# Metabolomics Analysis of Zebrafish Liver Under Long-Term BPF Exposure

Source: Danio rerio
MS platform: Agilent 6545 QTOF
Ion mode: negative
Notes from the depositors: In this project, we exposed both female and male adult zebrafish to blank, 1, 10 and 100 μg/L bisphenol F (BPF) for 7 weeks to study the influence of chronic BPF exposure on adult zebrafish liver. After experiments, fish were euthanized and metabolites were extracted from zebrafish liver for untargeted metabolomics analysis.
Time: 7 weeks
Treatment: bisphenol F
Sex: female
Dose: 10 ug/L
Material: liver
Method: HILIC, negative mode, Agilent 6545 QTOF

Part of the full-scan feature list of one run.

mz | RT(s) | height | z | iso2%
119.0 | 16 | 1.2e4 | - | -
119.0 | 28 | 1.2e4 | - | -
83.0 | 38 | 6.5e2 | - | -
89.0 | 39 | 6.1e2 | - | -
104.0 | 42 | 1.2e3 | - | -
171.0 | 43 | 6.2e2 | - | -
157.1 | 45 | 5.5e2 | - | -
208.9 | 47 | 6.2e2 | - | -
106.0 | 48 | 9.0e2 | - | -
169.1 | 48 | 8.2e2 | - | -
258.9 | 48 | 4.8e2 | - | -
166.1 | 49 | 2.8e3 | - | -
173.0 | 49 | 2.2e3 | - | -
336.9 | 49 | 8.1e2 | - | -
97.0 | 49 | 5.2e2 | - | -
683.3 | 52 | 1.7e3 | - | -
509.3 | 53 | 1.1e5 | 1 | 4
507.3 | 53 | 1.9e3 | - | -
865.5 | 54 | 1.2e5 | 1 | 11
535.3 | 54 | 8.6e2 | - | -
489.3 | 54 | 7.9e2 | - | -
465.3 | 54 | 7.8e2 | - | -
337.2 | 54 | 7.3e2 | - | -
495.3 | 54 | 5.2e2 | - | -
525.3 | 54 | 4.9e2 | - | -
473.3 | 55 | 7.4e3 | 1 | -
311.2 | 55 | 6.2e3 | 1 | -
325.2 | 55 | 5.9e3 | 1 | -
339.2 | 55 | 3.7e3 | 1 | -
265.1 | 55 | 2.9e3 | 1 | -
747.5 | 55 | 2.1e3 | 1 | -
773.5 | 55 | 1.9e3 | 1 | -
590.4 | 55 | 1.4e3 | - | -
771.5 | 55 | 7.8e2 | - | -
309.2 | 55 | 6.8e2 | - | -
745.5 | 55 | 4.6e2 | - | -
321.2 | 56 | 3.5e3 | 1 | -
362.2 | 56 | 2.7e3 | 1 | -
297.2 | 56 | 2.1e3 | 1 | -
279.2 | 56 | 1.0e3 | - | -
434.2 | 56 | 8.5e2 | - | -
381.3 | 56 | 7.0e2 | - | -
481.3 | 56 | 5.8e2 | - | -
383.4 | 56 | 5.6e2 | - | -
390.3 | 56 | 5.0e2 | - | -
386.2 | 56 | 4.8e2 | - | -
327.2 | 57 | 1.8e5 | 1 | 11
283.3 | 57 | 3.9e4 | 1 | 1
229.1 | 57 | 8.7e3 | 1 | -
605.4 | 57 | 6.0e3 | 1 | 7
591.4 | 57 | 9.0e2 | - | -
719.5 | 57 | 8.1e2 | - | -
357.3 | 57 | 6.0e2 | - | -
408.2 | 57 | 6.0e2 | - | -
337.3 | 57 | 4.7e2 | - | -
281.3 | 58 | 1.0e5 | 1 | -
255.2 | 58 | 1.0e5 | 1 | 1
883.5 | 58 | 4.9e4 | 1 | -
279.2 | 58 | 4.4e4 | 1 | -
881.5 | 58 | 3.2e4 | 1 | -
301.2 | 58 | 3.0e4 | 1 | 17
885.6 | 58 | 2.1e4 | 1 | 8
834.5 | 58 | 2.0e4 | 1 | 14
806.5 | 58 | 1.4e4 | 1 | 17
855.5 | 58 | 9.3e3 | 1 | -
857.5 | 58 | 5.9e3 | 1 | 22
879.5 | 58 | 3.8e3 | 1 | -
331.3 | 58 | 1.6e3 | - | -
909.6 | 58 | 1.5e3 | 1 | -
305.2 | 58 | 1.5e3 | - | -
307.3 | 58 | 1.4e3 | - | -
907.5 | 58 | 1.4e3 | 1 | -
832.5 | 58 | 1.4e3 | 1 | -
905.5 | 58 | 1.1e3 | 1 | -
305.2 | 58 | 1.0e3 | - | -
454.2 | 58 | 8.8e2 | - | -
903.5 | 58 | 8.5e2 | - | -
869.5 | 58 | 7.5e2 | - | -
267.2 | 58 | 7.5e2 | - | -
820.5 | 58 | 6.2e2 | - | -
871.5 | 58 | 6.2e2 | - | -
901.5 | 58 | 4.7e2 | - | -
249.0 | 59 | 5.0e4 | 1 | -
253.2 | 59 | 4.0e3 | 1 | -
277.2 | 59 | 2.3e3 | 1 | -
241.2 | 59 | 8.5e2 | - | -
555.3 | 59 | 7.7e2 | - | -
654.3 | 59 | 7.6e2 | - | -
378.2 | 59 | 5.9e2 | - | -
275.2 | 59 | 5.5e2 | - | -
293.2 | 60 | 4.7e4 | 1 | 1
429.4 | 60 | 8.9e3 | 1 | -
309.2 | 60 | 3.0e3 | 1 | 11
697.3 | 60 | 2.2e3 | 1 | -
513.3 | 60 | 8.4e2 | - | -
269.1 | 60 | 8.4e2 | - | -
236.1 | 60 | 5.5e2 | - | -
87.0 | 60 | 5.0e2 | - | -
515.3 | 61 | 6.0e4 | 1 | 5
227.2 | 61 | 1.9e3 | - | -
896.6 | 61 | 1.4e3 | 1 | -
536.5 | 61 | 1.3e3 | - | -
267.2 | 61 | 5.5e2 | - | -
501.3 | 61 | 5.0e2 | - | -
199.2 | 62 | 1.1e3 | - | -
762.5 | 63 | 5.4e4 | 1 | 26
790.5 | 63 | 2.5e4 | 1 | 18
788.5 | 63 | 1.3e4 | 1 | -
786.5 | 63 | 7.2e3 | 1 | -
938.6 | 63 | 2.0e3 | 1 | -
746.5 | 63 | 1.6e3 | - | -
940.6 | 63 | 1.5e3 | 1 | 21
918.6 | 63 | 1.0e3 | 1 | -
814.5 | 63 | 8.8e2 | 1 | -
239.1 | 63 | 7.6e2 | - | -
812.5 | 63 | 4.5e2 | - | -
866.6 | 64 | 4.3e5 | 1 | 20
892.6 | 64 | 5.5e4 | 1 | -
894.6 | 64 | 3.2e4 | 1 | 11
850.6 | 64 | 2.6e4 | 1 | 25
890.6 | 64 | 2.3e4 | 1 | -
736.5 | 64 | 6.3e3 | 1 | 20
912.5 | 64 | 3.8e3 | 1 | -
876.6 | 64 | 2.7e3 | 1 | -
880.6 | 64 | 2.5e3 | 1 | -
878.6 | 64 | 2.2e3 | 1 | -
914.6 | 64 | 2.0e3 | 1 | -
760.5 | 64 | 1.6e3 | 1 | -
874.6 | 64 | 1.3e3 | 1 | -
888.5 | 64 | 1.2e3 | 1 | -
916.6 | 64 | 1.1e3 | 1 | -
920.6 | 64 | 1.0e3 | 1 | -
776.5 | 64 | 1.0e3 | 1 | 29
716.5 | 64 | 9.3e2 | 1 | -
830.6 | 64 | 8.2e2 | 1 | -
832.6 | 64 | 4.8e2 | 1 | -
820.6 | 65 | 1.4e5 | 1 | 6
840.5 | 65 | 3.6e4 | 1 | 25
818.6 | 65 | 2.4e4 | 1 | -
844.6 | 65 | 1.0e4 | 1 | -
846.6 | 65 | 9.6e3 | 1 | 10
864.5 | 65 | 9.6e3 | 1 | -
804.6 | 65 | 7.5e3 | 1 | 15
848.6 | 65 | 4.6e3 | 1 | -
824.5 | 65 | 2.2e3 | 1 | -
816.5 | 65 | 1.5e3 | 1 | -
802.6 | 65 | 1.5e3 | 1 | -
834.6 | 65 | 1.1e3 | 1 | -
826.6 | 65 | 9.7e2 | 1 | -
828.6 | 65 | 7.8e2 | 1 | -
838.5 | 65 | 6.9e2 | 1 | -
832.6 | 65 | 6.3e2 | 1 | -
248.1 | 65 | 5.9e2 | - | -
157.1 | 66 | 8.0e3 | 1 | -
171.1 | 66 | 4.3e3 | - | -
336.2 | 66 | 4.6e2 | - | -
531.3 | 67 | 7.1e5 | - | -
143.1 | 67 | 1.3e3 | - | -
165.0 | 67 | 9.9e2 | - | -
545.3 | 68 | 9.4e2 | 1 | -
183.0 | 68 | 6.3e2 | - | -
364.2 | 68 | 4.7e2 | - | -
531.3 | 70 | 9.0e5 | 1 | 6
113.0 | 70 | 1.6e4 | - | -
529.3 | 70 | 2.8e3 | 1 | -
69.0 | 70 | 2.5e3 | - | -
114.9 | 70 | 1.3e3 | - | -
763.6 | 71 | 3.6e3 | 1 | 13
498.3 | 71 | 3.0e3 | 1 | -
220.1 | 72 | 1.4e4 | 1 | 4
185.0 | 72 | 2.6e3 | - | -
115.1 | 72 | 7.5e2 | - | -
182.0 | 73 | 1.0e3 | - | -
129.1 | 74 | 3.9e3 | - | -
568.3 | 74 | 1.5e3 | 1 | -
262.1 | 74 | 7.8e2 | - | -
129.1 | 74 | 7.4e2 | - | -
352.3 | 74 | 6.2e2 | - | -
628.3 | 75 | 5.5e4 | 1 | 11
584.4 | 75 | 3.1e4 | 1 | -
524.3 | 75 | 1.2e4 | 1 | 11
480.3 | 75 | 8.0e3 | 1 | -
612.3 | 75 | 2.6e3 | 1 | -
619.3 | 75 | 2.2e3 | 1 | -
617.3 | 75 | 1.9e3 | - | -
568.3 | 75 | 1.8e3 | 1 | -
599.3 | 75 | 1.6e3 | - | -
597.3 | 75 | 1.5e3 | - | -
608.4 | 75 | 9.4e2 | - | -
610.4 | 75 | 8.8e2 | - | -
500.3 | 75 | 5.5e2 | - | -
606.3 | 75 | 5.3e2 | - | -
175.1 | 75 | 4.7e2 | - | -
556.3 | 76 | 2.7e5 | 1 | 2
582.3 | 76 | 7.6e4 | 1 | -
580.3 | 76 | 1.5e4 | 1 | -
540.3 | 76 | 1.4e4 | 1 | -
452.3 | 76 | 7.2e3 | - | -
602.3 | 76 | 5.5e3 | 1 | 18
409.2 | 76 | 5.5e3 | - | -
